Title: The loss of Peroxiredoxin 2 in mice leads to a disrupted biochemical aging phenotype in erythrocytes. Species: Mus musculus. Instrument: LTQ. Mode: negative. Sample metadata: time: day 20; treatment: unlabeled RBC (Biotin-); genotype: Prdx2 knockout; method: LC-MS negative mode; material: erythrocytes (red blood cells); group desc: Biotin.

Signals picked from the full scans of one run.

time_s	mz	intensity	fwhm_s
319	382.6	7.1e3	15
319	205.2	5.4e3	2
319	168.2	5.2e3	5
319	452.6	5.1e3	2
319	519.7	3.2e3	3
320	504.7	1.3e4	3
320	183.1	1.2e4	2
320	471.1	8.9e3	7
320	395.0	8.8e3	3
320	263.2	7.6e3	4
320	418.7	6.1e3	2
320	530.2	3.9e3	7
320	179.1	1.3e4	8
320	475.3	9.1e3	2
320	873.2	9.0e3	2
320	266.3	7.2e3	5
320	240.4	9.6e3	1
320	349.3	7.2e3	3
320	270.3	6.4e3	2
320	586.5	5.6e3	3
321	101.2	1.2e4	3
321	846.3	1.2e4	2
321	424.4	1.2e4	5
321	834.3	1.1e4	1
321	585.1	1.0e4	2
321	167.2	1.0e4	1
321	663.3	1.0e4	1
321	876.4	9.6e3	1
321	874.8	9.2e3	3
321	365.3	9.1e3	7
321	760.7	8.9e3	2
321	813.4	8.0e3	1
321	540.4	7.9e3	3
321	599.1	7.7e3	2
321	322.4	7.4e3	2
321	640.2	6.7e3	4
321	625.9	6.5e3	2
321	462.3	5.7e3	3
321	701.3	4.2e3	2
321	842.5	3.7e3	2
321	723.6	1.3e4	2
321	433.3	1.2e4	2
321	521.3	1.2e4	2
321	422.3	9.6e3	2
321	102.2	9.3e3	3
321	434.3	7.6e3	2
321	368.4	7.3e3	4
321	176.2	7.1e3	3
321	884.9	7.1e3	4
321	702.3	6.8e3	2
321	357.5	6.8e3	3
321	658.4	4.9e3	6
321	672.6	3.8e3	3
321	576.3	3.5e3	3
321	354.2	1.3e4	3
321	530.9	1.1e4	2
321	296.4	1.1e4	3
321	139.2	9.6e3	3
321	478.6	9.5e3	6
321	361.3	9.4e3	6
321	859.6	8.9e3	2
321	390.1	8.8e3	5
321	537.7	8.1e3	2
321	647.7	7.5e3	2
321	572.4	7.3e3	2
321	592.3	6.9e3	2
321	287.3	6.8e3	6
321	224.2	5.3e3	5
321	802.5	5.2e3	3
321	170.1	5.1e3	5
321	611.9	5.0e3	4
321	584.4	4.7e3	3
321	823.2	4.7e3	3
321	681.8	4.5e3	2
321	529.3	4.1e3	5
321	731.0	3.0e3	5
321	684.4	3.0e3	3
321	866.5	2.7e3	3
322	413.1	1.0e4	2
322	659.9	7.9e3	3
322	600.2	6.3e3	2
322	287.8	6.2e3	2
322	130.2	5.9e3	2
322	653.4	5.1e3	3
322	350.1	4.9e3	2
322	492.8	4.6e3	3
322	247.4	4.1e3	3
322	100.2	3.8e3	6
322	577.6	3.1e3	4
322	154.3	6.9e3	2
322	774.8	4.9e3	7
322	608.5	4.4e3	1
322	125.1	4.4e3	4
322	633.2	3.9e3	5
322	552.8	3.0e3	3
322	910.5	2.7e3	3
322	376.2	5.6e3	10
322	567.1	5.2e3	3
322	733.7	4.3e3	2
322	220.3	4.2e3	1
